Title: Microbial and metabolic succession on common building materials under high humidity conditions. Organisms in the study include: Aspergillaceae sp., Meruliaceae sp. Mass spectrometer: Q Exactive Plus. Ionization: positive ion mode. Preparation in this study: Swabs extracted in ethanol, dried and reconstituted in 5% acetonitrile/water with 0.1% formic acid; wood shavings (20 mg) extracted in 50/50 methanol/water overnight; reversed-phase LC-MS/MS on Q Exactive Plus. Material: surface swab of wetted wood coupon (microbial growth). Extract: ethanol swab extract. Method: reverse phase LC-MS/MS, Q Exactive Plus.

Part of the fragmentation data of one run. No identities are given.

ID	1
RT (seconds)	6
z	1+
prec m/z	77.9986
|| mass/charge || Rel. Int. ||
|| 51.9388 || 2 ||
|| 56.9648 || 14 ||
|| 58.5046 || 3 ||
|| 61.0108 || 30 ||
|| 62.0185 || 9 ||
|| 62.9900 || 3 ||
|| 63.9978 || 100 ||
|| 76.2343 || 2 ||

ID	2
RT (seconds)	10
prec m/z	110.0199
|| mass/charge || Rel. Int. ||
|| 56.9650 || 17 ||
|| 61.0075 || 18 ||
|| 68.9935 || 29 ||
|| 70.0125 || 23 ||
|| 72.9371 || 98 ||
|| 77.9987 || 100 ||
|| 78.9989 || 17 ||
|| 82.9964 || 18 ||
|| 85.0066 || 7 ||
|| 87.0040 || 69 ||
|| 88.0041 || 18 ||
|| 90.9476 || 24 ||
|| 94.0118 || 8 ||
|| 97.9686 || 10 ||

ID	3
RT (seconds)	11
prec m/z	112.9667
|| mass/charge || Rel. Int. ||
|| 60.0444 || 2 ||
|| 67.0542 || 3 ||
|| 69.0698 || 1 ||
|| 70.9418 || 2 ||
|| 71.9401 || 3 ||
|| 72.9370 || 100 ||
|| 79.0542 || 6 ||
|| 79.9967 || 1 ||
|| 90.9480 || 1 ||
|| 96.0809 || 3 ||

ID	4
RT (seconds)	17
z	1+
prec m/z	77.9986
|| mass/charge || Rel. Int. ||
|| 51.1445 || 3 ||
|| 51.1475 || 3 ||
|| 56.8950 || 3 ||
|| 56.9649 || 18 ||
|| 61.0107 || 41 ||
|| 62.1593 || 4 ||
|| 63.9978 || 100 ||

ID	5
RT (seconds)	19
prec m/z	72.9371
|| mass/charge || Rel. Int. ||
|| 52.7950 || 12 ||
|| 55.0542 || 33 ||
|| 56.3319 || 12 ||
|| 60.3225 || 12 ||
|| 63.2757 || 11 ||
|| 72.9369 || 100 ||

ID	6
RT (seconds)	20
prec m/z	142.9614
|| mass/charge || Rel. Int. ||
|| 55.0545 || 4 ||
|| 55.9346 || 4 ||
|| 56.9424 || 27 ||
|| 72.9370 || 24 ||
|| 83.0852 || 4 ||
|| 84.9595 || 81 ||
|| 90.9476 || 4 ||
|| 97.1010 || 8 ||
|| 97.9686 || 19 ||
|| 100.9566 || 6 ||
|| 102.0128 || 3 ||
|| 113.9635 || 100 ||
|| 114.9654 || 7 ||
|| 127.9792 || 6 ||

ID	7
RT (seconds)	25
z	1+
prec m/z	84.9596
|| mass/charge || Rel. Int. ||
|| 50.9398 || 15 ||
|| 56.9648 || 100 ||
|| 57.0336 || 17 ||
|| 67.0542 || 37 ||
|| 84.9595 || 28 ||

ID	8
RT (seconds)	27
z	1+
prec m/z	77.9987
|| mass/charge || Rel. Int. ||
|| 50.2334 || 4 ||
|| 51.2436 || 4 ||
|| 51.8259 || 3 ||
|| 56.9650 || 44 ||
|| 58.5047 || 6 ||
|| 61.0109 || 42 ||
|| 63.9978 || 100 ||
|| 64.1520 || 4 ||
|| 64.1709 || 5 ||
|| 70.5939 || 4 ||

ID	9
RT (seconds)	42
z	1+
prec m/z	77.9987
|| mass/charge || Rel. Int. ||
|| 50.6664 || 4 ||
|| 56.9651 || 37 ||
|| 57.0533 || 4 ||
|| 61.0108 || 41 ||
|| 62.0184 || 5 ||
|| 63.9978 || 100 ||

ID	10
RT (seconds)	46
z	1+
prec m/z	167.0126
|| mass/charge || Rel. Int. ||
|| 59.0493 || 4 ||
|| 73.0646 || 11 ||
|| 84.9595 || 100 ||
|| 85.9453 || 5 ||
|| 105.9628 || 11 ||
|| 108.9612 || 6 ||
|| 111.0204 || 3 ||
|| 113.9399 || 4 ||
|| 124.9560 || 4 ||
|| 125.9638 || 5 ||
|| 125.9860 || 5 ||
|| 126.9718 || 9 ||
|| 142.9668 || 5 ||
|| 149.0237 || 5 ||

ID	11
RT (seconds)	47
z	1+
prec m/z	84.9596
|| mass/charge || Rel. Int. ||
|| 56.9650 || 100 ||
|| 57.0337 || 12 ||
|| 67.0542 || 20 ||
|| 84.9596 || 67 ||

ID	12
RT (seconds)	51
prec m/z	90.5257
|| mass/charge || Rel. Int. ||
|| 56.9650 || 100 ||
|| 60.9577 || 1 ||
|| 61.0074 || 7 ||
|| 62.0238 || 2 ||
|| 65.0385 || 2 ||
|| 70.0126 || 11 ||
|| 70.9802 || 5 ||
|| 71.0291 || 2 ||
|| 72.0806 || 1 ||
|| 72.9370 || 28 ||
|| 79.0173 || 3 ||
|| 82.0136 || 5 ||

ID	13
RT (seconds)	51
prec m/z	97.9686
|| mass/charge || Rel. Int. ||
|| 56.9650 || 100 ||
|| 61.0074 || 4 ||
|| 68.9934 || 6 ||
|| 70.0124 || 4 ||
|| 70.9418 || 4 ||
|| 71.9403 || 3 ||
|| 72.9371 || 100 ||
|| 77.9987 || 39 ||
|| 79.0540 || 4 ||
|| 81.0697 || 12 ||
|| 82.9964 || 15 ||
|| 87.0040 || 40 ||
|| 90.9477 || 28 ||
|| 97.9687 || 3 ||

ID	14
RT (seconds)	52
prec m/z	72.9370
|| mass/charge || Rel. Int. ||
|| 55.0544 || 67 ||
|| 56.9648 || 14 ||
|| 59.2441 || 13 ||
|| 64.9619 || 13 ||
|| 70.0515 || 13 ||
|| 72.9369 || 100 ||

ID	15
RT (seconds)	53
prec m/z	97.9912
|| mass/charge || Rel. Int. ||
|| 56.9650 || 100 ||
|| 60.9577 || 1 ||
|| 61.0075 || 6 ||
|| 68.9933 || 3 ||
|| 70.0126 || 7 ||
|| 70.9804 || 4 ||
|| 71.9401 || 1 ||
|| 72.9370 || 20 ||
|| 77.9987 || 8 ||
|| 79.0178 || 2 ||
|| 81.0695 || 3 ||
|| 82.9963 || 2 ||
|| 87.0040 || 9 ||
|| 90.9475 || 7 ||

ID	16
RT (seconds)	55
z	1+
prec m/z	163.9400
|| mass/charge || Rel. Int. ||
|| 56.9650 || 10 ||
|| 72.9371 || 15 ||
|| 74.9527 || 15 ||
|| 82.0137 || 36 ||
|| 84.9596 || 100 ||
|| 85.9630 || 15 ||
|| 86.9558 || 15 ||
|| 86.9638 || 11 ||
|| 90.9476 || 15 ||
|| 100.9909 || 15 ||
|| 101.9645 || 12 ||
|| 118.9426 || 25 ||
|| 145.0345 || 11 ||
|| 146.9963 || 21 ||

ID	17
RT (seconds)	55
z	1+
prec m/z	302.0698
|| mass/charge || Rel. Int. ||
|| 84.9595 || 94 ||
|| 115.1227 || 17 ||
|| 167.0699 || 10 ||
|| 186.9227 || 22 ||
|| 198.8893 || 42 ||
|| 214.9174 || 100 ||
|| 214.9713 || 21 ||
|| 215.0955 || 11 ||
|| 218.9099 || 63 ||
|| 219.8968 || 42 ||
|| 220.9353 || 21 ||
|| 232.9250 || 15 ||
|| 236.9212 || 11 ||
|| 242.8805 || 11 ||

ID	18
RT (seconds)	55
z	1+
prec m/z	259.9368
|| mass/charge || Rel. Int. ||
|| 84.9596 || 64 ||
|| 129.0221 || 21 ||
|| 147.0329 || 14 ||
|| 173.0483 || 100 ||
|| 191.0588 || 58 ||
|| 198.9406 || 7 ||
|| 199.9409 || 40 ||
|| 200.9372 || 76 ||
|| 217.9520 || 36 ||
|| 218.9105 || 9 ||
|| 218.9483 || 61 ||
|| 219.0538 || 91 ||
|| 219.8975 || 17 ||
|| 236.9573 || 7 ||

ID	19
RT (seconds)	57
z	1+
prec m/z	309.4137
|| mass/charge || Rel. Int. ||
|| 84.9595 || 28 ||
|| 115.1225 || 4 ||
|| 158.9273 || 12 ||
|| 186.9224 || 29 ||
|| 198.9397 || 11 ||
|| 200.9230 || 6 ||
|| 202.8947 || 4 ||
|| 204.8902 || 4 ||
|| 214.9172 || 100 ||
|| 231.9080 || 5 ||
|| 232.9285 || 18 ||
|| 235.0086 || 5 ||
|| 244.9128 || 13 ||
|| 244.9638 || 14 ||

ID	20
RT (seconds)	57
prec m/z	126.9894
|| mass/charge || Rel. Int. ||
|| 56.9649 || 7 ||
|| 66.0189 || 2 ||
|| 68.9821 || 32 ||
|| 80.9925 || 2 ||
|| 82.0135 || 43 ||
|| 84.9595 || 100 ||
|| 85.9628 || 3 ||
|| 86.9555 || 1 ||
|| 86.9925 || 12 ||
|| 91.0226 || 1 ||
|| 96.0331 || 2 ||
|| 100.0241 || 6 ||
|| 105.0382 || 2 ||
|| 110.0085 || 33 ||

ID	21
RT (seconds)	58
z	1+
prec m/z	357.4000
|| mass/charge || Rel. Int. ||
|| 84.9596 || 18 ||
|| 115.1229 || 17 ||
|| 118.0776 || 9 ||
|| 161.0957 || 77 ||
|| 162.0992 || 6 ||
|| 176.1193 || 20 ||
|| 177.0907 || 32 ||
|| 186.9225 || 20 ||
|| 198.9404 || 8 ||
|| 214.9173 || 100 ||
|| 230.8901 || 21 ||
|| 232.9277 || 15 ||
|| 249.1841 || 53 ||
|| 250.1879 || 30 ||

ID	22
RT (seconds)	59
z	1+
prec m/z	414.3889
|| mass/charge || Rel. Int. ||
|| 84.9594 || 9 ||
|| 158.9273 || 7 ||
|| 174.9000 || 4 ||
|| 186.9225 || 11 ||
|| 198.9390 || 8 ||
|| 202.8946 || 3 ||
|| 214.9170 || 100 ||
|| 216.9504 || 3 ||
|| 218.9105 || 8 ||
|| 230.8890 || 17 ||
|| 232.9277 || 18 ||
|| 248.9016 || 4 ||
|| 287.0040 || 3 ||
|| 344.8724 || 4 ||

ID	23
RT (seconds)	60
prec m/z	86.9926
|| mass/charge || Rel. Int. ||
|| 56.9650 || 100 ||
|| 61.0074 || 11 ||
|| 68.9821 || 1 ||
|| 70.0125 || 14 ||
|| 70.9804 || 5 ||
|| 79.0177 || 5 ||

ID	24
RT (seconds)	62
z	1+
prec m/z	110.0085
|| mass/charge || Rel. Int. ||
|| 56.9649 || 92 ||
|| 61.0074 || 86 ||
|| 70.0125 || 100 ||
|| 70.9801 || 3 ||
|| 72.9368 || 3 ||
|| 77.0202 || 1 ||
|| 77.9986 || 2 ||
|| 79.0177 || 38 ||
|| 86.0254 || 2 ||
|| 88.0230 || 1 ||

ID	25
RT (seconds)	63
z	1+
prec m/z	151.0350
|| mass/charge || Rel. Int. ||
|| 66.0189 || 4 ||
|| 68.9821 || 35 ||
|| 69.9829 || 3 ||
|| 82.0137 || 51 ||
|| 83.0142 || 5 ||
|| 86.9926 || 17 ||
|| 100.0242 || 6 ||
|| 110.0086 || 100 ||
|| 111.0094 || 10 ||
|| 114.9875 || 25 ||
|| 115.9882 || 3 ||
|| 128.0191 || 23 ||
|| 132.0035 || 4 ||
|| 132.9980 || 8 ||

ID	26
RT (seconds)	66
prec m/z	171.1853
|| mass/charge || Rel. Int. ||
|| 71.9517 || 3 ||
|| 84.0110 || 2 ||
|| 84.9596 || 77 ||
|| 86.0965 || 3 ||
|| 88.9524 || 20 ||
|| 98.0960 || 3 ||
|| 109.9585 || 7 ||
|| 112.0061 || 14 ||
|| 115.1226 || 4 ||
|| 125.9861 || 5 ||
|| 130.0167 || 3 ||
|| 130.9662 || 4 ||
|| 153.9485 || 2 ||
|| 171.1852 || 100 ||

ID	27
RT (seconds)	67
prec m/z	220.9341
|| mass/charge || Rel. Int. ||
|| 78.9969 || 12 ||
|| 84.9596 || 11 ||
|| 90.9765 || 72 ||
|| 104.1068 || 3 ||
|| 117.0420 || 11 ||
|| 130.0077 || 100 ||
|| 131.0112 || 8 ||
|| 133.0370 || 37 ||
|| 146.0686 || 60 ||
|| 147.0723 || 6 ||
|| 161.0930 || 6 ||
|| 162.1122 || 21 ||
|| 176.1152 || 12 ||
|| 203.0591 || 7 ||

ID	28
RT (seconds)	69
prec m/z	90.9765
|| mass/charge || Rel. Int. ||
|| 53.0189 || 1 ||
|| 56.9650 || 100 ||
|| 60.9578 || 2 ||
|| 61.0075 || 9 ||
|| 62.0240 || 8 ||
|| 70.0126 || 8 ||
|| 70.9804 || 4 ||
|| 71.0291 || 6 ||
|| 72.0808 || 5 ||
|| 72.9370 || 6 ||
|| 79.0178 || 4 ||
|| 82.0138 || 10 ||
|| 84.9594 || 3 ||

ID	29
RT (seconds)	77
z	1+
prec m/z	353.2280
|| mass/charge || Rel. Int. ||
|| 118.0858 || 11 ||
|| 136.0615 || 3 ||
|| 184.0635 || 2 ||
|| 187.0540 || 19 ||
|| 193.0544 || 3 ||
|| 202.0593 || 49 ||
|| 205.0680 || 18 ||
|| 206.0452 || 8 ||
|| 206.0714 || 2 ||
|| 221.0328 || 3 ||
|| 236.1487 || 100 ||
|| 237.1523 || 3 ||
|| 251.9317 || 2 ||
|| 336.0370 || 2 ||

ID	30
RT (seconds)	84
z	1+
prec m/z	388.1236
|| mass/charge || Rel. Int. ||
|| 104.1068 || 5 ||
|| 130.0492 || 3 ||
|| 146.9722 || 6 ||
|| 148.0597 || 3 ||
|| 169.9655 || 5 ||
|| 173.9604 || 3 ||
|| 184.0633 || 10 ||
|| 187.9761 || 3 ||
|| 199.9766 || 4 ||
|| 205.0678 || 45 ||
|| 206.0453 || 100 ||
|| 206.0699 || 4 ||
|| 207.0475 || 5 ||
|| 237.0049 || 3 ||

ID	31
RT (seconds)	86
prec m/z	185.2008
|| mass/charge || Rel. Int. ||
|| 60.0809 || 2 ||
|| 69.0335 || 1 ||
|| 70.0367 || 1 ||
|| 86.0963 || 4 ||
|| 104.1068 || 100 ||
|| 105.1101 || 17 ||
|| 185.2009 || 39 ||

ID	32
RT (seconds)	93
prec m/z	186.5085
|| mass/charge || Rel. Int. ||
|| 86.0962 || 4 ||
|| 100.9564 || 2 ||
|| 101.9645 || 10 ||
|| 104.1068 || 100 ||
|| 105.1102 || 6 ||
|| 106.1111 || 4 ||
|| 109.1010 || 4 ||
|| 116.9506 || 4 ||
|| 119.9749 || 5 ||
|| 138.0538 || 3 ||
|| 145.9298 || 6 ||
|| 145.9534 || 4 ||
|| 156.0345 || 3 ||
|| 163.9405 || 5 ||

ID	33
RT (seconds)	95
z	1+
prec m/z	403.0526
|| mass/charge || Rel. Int. ||
|| 118.0860 || 14 ||
|| 184.0626 || 13 ||
|| 187.9768 || 6 ||
|| 205.0677 || 6 ||
|| 206.0456 || 100 ||
|| 206.9957 || 25 ||
|| 207.0484 || 6 ||
|| 225.0056 || 36 ||
|| 267.0157 || 42 ||
|| 267.0663 || 6 ||
|| 282.0029 || 18 ||
|| 283.0091 || 5 ||
|| 292.0246 || 6 ||
|| 295.0125 || 7 ||

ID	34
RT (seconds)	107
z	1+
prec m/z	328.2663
|| mass/charge || Rel. Int. ||
|| 74.9913 || 3 ||
|| 75.0260 || 90 ||
|| 90.0247 || 3 ||
|| 93.0363 || 3 ||
|| 98.9840 || 100 ||
|| 103.9800 || 3 ||
|| 108.1019 || 3 ||
|| 113.9640 || 3 ||
|| 117.0730 || 12 ||
|| 137.8978 || 3 ||
|| 144.1023 || 4 ||
|| 243.9728 || 3 ||
|| 286.2190 || 15 ||
|| 304.2287 || 5 ||

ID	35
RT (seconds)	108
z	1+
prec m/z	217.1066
|| mass/charge || Rel. Int. ||
|| 69.0699 || 11 ||
|| 83.0490 || 16 ||
|| 86.0962 || 6 ||
|| 101.0597 || 8 ||
|| 111.0439 || 36 ||
|| 111.1167 || 5 ||
|| 147.9900 || 4 ||
|| 155.0700 || 73 ||
|| 158.0122 || 4 ||
|| 170.9137 || 15 ||
|| 172.0959 || 5 ||
|| 173.0807 || 59 ||
|| 199.0962 || 6 ||
|| 217.1052 || 100 ||

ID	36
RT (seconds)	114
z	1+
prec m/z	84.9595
|| mass/charge || Rel. Int. ||
|| 56.9649 || 100 ||
|| 57.0337 || 22 ||
|| 67.0163 || 21 ||
|| 67.0541 || 99 ||
|| 84.9593 || 44 ||

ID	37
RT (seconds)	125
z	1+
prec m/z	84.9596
|| mass/charge || Rel. Int. ||
|| 56.9649 || 100 ||
|| 67.0542 || 44 ||
|| 84.9594 || 38 ||

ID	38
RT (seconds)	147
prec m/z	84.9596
|| mass/charge || Rel. Int. ||
|| 54.0195 || 8 ||
|| 56.9650 || 100 ||
|| 67.0163 || 9 ||
|| 67.0543 || 24 ||
|| 84.9593 || 42 ||

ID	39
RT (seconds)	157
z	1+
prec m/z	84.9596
|| mass/charge || Rel. Int. ||
|| 56.9650 || 100 ||
|| 57.0337 || 20 ||
|| 67.0541 || 24 ||
|| 84.9593 || 79 ||

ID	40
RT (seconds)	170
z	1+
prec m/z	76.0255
|| mass/charge || Rel. Int. ||
|| 52.6788 || 5 ||
|| 56.9650 || 100 ||
|| 58.0289 || 6 ||
|| 59.0315 || 5 ||
|| 70.9805 || 7 ||

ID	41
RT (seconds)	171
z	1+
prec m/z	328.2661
|| mass/charge || Rel. Int. ||
|| 67.0401 || 3 ||
|| 75.0260 || 81 ||
|| 98.9840 || 100 ||
|| 117.0729 || 13 ||
|| 128.9688 || 3 ||
|| 204.0166 || 3 ||
|| 218.8668 || 4 ||
|| 246.8624 || 5 ||
|| 253.9016 || 3 ||
|| 286.2188 || 14 ||
|| 304.2294 || 5 ||

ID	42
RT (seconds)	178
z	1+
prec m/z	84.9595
|| mass/charge || Rel. Int. ||
|| 51.9101 || 7 ||
|| 56.9650 || 100 ||
|| 67.0165 || 12 ||
|| 67.0542 || 12 ||
|| 84.9595 || 43 ||

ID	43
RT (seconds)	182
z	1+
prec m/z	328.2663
|| mass/charge || Rel. Int. ||
|| 57.0699 || 2 ||
|| 70.0652 || 4 ||
|| 75.0260 || 90 ||
|| 90.9142 || 2 ||
|| 96.8942 || 3 ||
|| 98.9840 || 100 ||
|| 117.0731 || 13 ||
|| 160.0944 || 3 ||
|| 169.1331 || 3 ||
|| 246.8628 || 6 ||
|| 264.8721 || 3 ||
|| 286.2206 || 11 ||

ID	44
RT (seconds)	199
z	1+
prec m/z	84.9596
|| mass/charge || Rel. Int. ||
|| 56.9651 || 100 ||
|| 67.0164 || 23 ||
|| 67.0542 || 28 ||
|| 84.9594 || 64 ||

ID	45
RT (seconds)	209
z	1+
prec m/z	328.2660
|| mass/charge || Rel. Int. ||
|| 55.9624 || 2 ||
|| 64.0794 || 3 ||
|| 75.0260 || 69 ||
|| 79.8980 || 2 ||
|| 89.0597 || 3 ||
|| 93.0366 || 3 ||
|| 98.9840 || 100 ||
|| 117.0725 || 6 ||
|| 127.0829 || 3 ||
|| 227.1087 || 3 ||
|| 233.0350 || 3 ||
|| 235.0636 || 3 ||
|| 246.8623 || 4 ||
|| 286.2202 || 5 ||

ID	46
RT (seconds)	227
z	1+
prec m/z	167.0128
|| mass/charge || Rel. Int. ||
|| 59.0494 || 5 ||
|| 73.0647 || 15 ||
|| 84.9596 || 100 ||
|| 103.9556 || 4 ||
|| 105.9629 || 17 ||
|| 107.0856 || 4 ||
|| 108.9614 || 4 ||
|| 111.0207 || 6 ||
|| 124.9560 || 5 ||
|| 126.9719 || 6 ||
|| 142.9671 || 6 ||
|| 149.0235 || 7 ||
|| 149.0449 || 7 ||
|| 149.9529 || 4 ||

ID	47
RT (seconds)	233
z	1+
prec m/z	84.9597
|| mass/charge || Rel. Int. ||
|| 56.9650 || 100 ||
|| 57.0336 || 9 ||
|| 66.9120 || 9 ||
|| 67.0542 || 23 ||
|| 84.9595 || 27 ||

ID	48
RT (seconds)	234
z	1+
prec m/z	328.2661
|| mass/charge || Rel. Int. ||
|| 75.0260 || 67 ||
|| 93.0362 || 4 ||
|| 94.9820 || 3 ||
|| 98.9840 || 100 ||
|| 106.9391 || 4 ||
|| 195.1649 || 4 ||
|| 286.2195 || 14 ||

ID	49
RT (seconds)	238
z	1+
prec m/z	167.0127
|| mass/charge || Rel. Int. ||
|| 59.0494 || 5 ||
|| 73.0646 || 12 ||
|| 84.9596 || 100 ||
|| 103.9555 || 5 ||
|| 105.0335 || 5 ||
|| 105.9628 || 19 ||
|| 108.9613 || 4 ||
|| 111.0204 || 6 ||
|| 113.9402 || 5 ||
|| 124.9560 || 5 ||
|| 126.9719 || 6 ||
|| 142.9668 || 6 ||
|| 149.0237 || 7 ||
|| 149.0448 || 7 ||

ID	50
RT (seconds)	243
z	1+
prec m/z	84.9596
|| mass/charge || Rel. Int. ||
|| 56.9650 || 100 ||
|| 67.0543 || 11 ||
|| 78.0405 || 7 ||
|| 80.0716 || 8 ||
|| 84.9594 || 42 ||

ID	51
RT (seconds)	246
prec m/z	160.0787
|| mass/charge || Rel. Int. ||
|| 55.9347 || 3 ||
|| 56.9425 || 8 ||
|| 72.9371 || 14 ||
|| 74.0420 || 2 ||
|| 75.0261 || 10 ||
|| 92.0525 || 8 ||
|| 97.9687 || 26 ||
|| 113.9636 || 100 ||
|| 118.0319 || 15 ||
|| 127.9793 || 5 ||
|| 131.9743 || 2 ||
|| 133.0647 || 9 ||
|| 136.0424 || 3 ||
|| 141.9585 || 12 ||

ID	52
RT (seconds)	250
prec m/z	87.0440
|| mass/charge || Rel. Int. ||
|| 53.0765 || 1 ||
|| 56.9650 || 100 ||
|| 61.0073 || 8 ||
|| 69.0334 || 3 ||
|| 70.0125 || 17 ||
|| 70.0651 || 34 ||
|| 70.9803 || 7 ||
|| 72.9370 || 3 ||
|| 79.0177 || 3 ||
|| 80.0260 || 1 ||
|| 80.0561 || 1 ||
|| 87.0439 || 60 ||

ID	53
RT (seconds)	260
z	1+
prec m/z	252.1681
|| mass/charge || Rel. Int. ||
|| 59.0492 || 11 ||
|| 98.9840 || 10 ||
|| 105.0335 || 8 ||
|| 120.0567 || 100 ||
|| 121.0603 || 8 ||
|| 121.1004 || 6 ||
|| 149.0232 || 66 ||
|| 150.0266 || 9 ||
|| 152.0460 || 8 ||
|| 163.0753 || 9 ||
|| 187.0601 || 7 ||
|| 194.9400 || 11 ||
|| 206.1424 || 6 ||
|| 228.7825 || 8 ||

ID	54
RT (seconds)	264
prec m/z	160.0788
|| mass/charge || Rel. Int. ||
|| 55.9346 || 3 ||
|| 56.9424 || 8 ||
|| 72.9370 || 16 ||
|| 75.0260 || 11 ||
|| 92.0524 || 9 ||
|| 96.9608 || 2 ||
|| 97.9686 || 23 ||
|| 113.9635 || 100 ||
|| 114.9654 || 2 ||
|| 118.0316 || 15 ||
|| 127.9791 || 6 ||
|| 133.0647 || 9 ||
|| 136.0423 || 3 ||
|| 141.9584 || 12 ||

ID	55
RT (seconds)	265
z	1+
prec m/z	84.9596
|| mass/charge || Rel. Int. ||
|| 56.0494 || 8 ||
|| 56.9650 || 100 ||
|| 57.0336 || 12 ||
|| 67.0542 || 17 ||
|| 84.9594 || 50 ||

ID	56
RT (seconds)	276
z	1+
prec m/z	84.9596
|| mass/charge || Rel. Int. ||
|| 56.9650 || 100 ||
|| 57.0335 || 16 ||
|| 67.0541 || 22 ||
|| 84.9592 || 70 ||

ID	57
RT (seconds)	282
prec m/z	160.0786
|| mass/charge || Rel. Int. ||
|| 55.9347 || 3 ||
|| 56.9425 || 7 ||
|| 72.9371 || 14 ||
|| 75.0260 || 12 ||
|| 92.0525 || 9 ||
|| 97.9687 || 25 ||
|| 113.9636 || 100 ||
|| 114.9652 || 3 ||
|| 118.0317 || 15 ||
|| 127.9792 || 5 ||
|| 128.9510 || 2 ||
|| 133.0646 || 7 ||
|| 136.0425 || 3 ||
|| 141.9585 || 11 ||

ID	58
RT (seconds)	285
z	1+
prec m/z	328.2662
|| mass/charge || Rel. Int. ||
|| 64.0009 || 3 ||
|| 70.9058 || 3 ||
|| 75.0260 || 62 ||
|| 86.0604 || 3 ||
|| 93.0366 || 4 ||
|| 94.8988 || 3 ||
|| 98.9841 || 100 ||
|| 117.0728 || 4 ||
|| 136.0759 || 16 ||
|| 192.1144 || 4 ||
|| 235.1037 || 4 ||
|| 286.2202 || 6 ||
|| 304.2617 || 4 ||

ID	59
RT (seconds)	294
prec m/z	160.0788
|| mass/charge || Rel. Int. ||
|| 55.9347 || 3 ||
|| 56.9425 || 9 ||
|| 72.9370 || 16 ||
|| 75.0260 || 12 ||
|| 92.0525 || 9 ||
|| 96.9607 || 3 ||
|| 97.9687 || 25 ||
|| 113.9636 || 100 ||
|| 118.0317 || 18 ||
|| 127.9793 || 6 ||
|| 128.9507 || 3 ||
|| 133.0647 || 8 ||
|| 136.0423 || 3 ||
|| 141.9585 || 12 ||

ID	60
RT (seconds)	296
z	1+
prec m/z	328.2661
|| mass/charge || Rel. Int. ||
|| 56.9084 || 2 ||
|| 75.0260 || 65 ||
|| 98.9840 || 100 ||
|| 104.0224 || 3 ||
|| 117.0726 || 7 ||
|| 136.0759 || 4 ||
|| 217.9074 || 3 ||
|| 249.3150 || 3 ||
|| 286.2202 || 6 ||
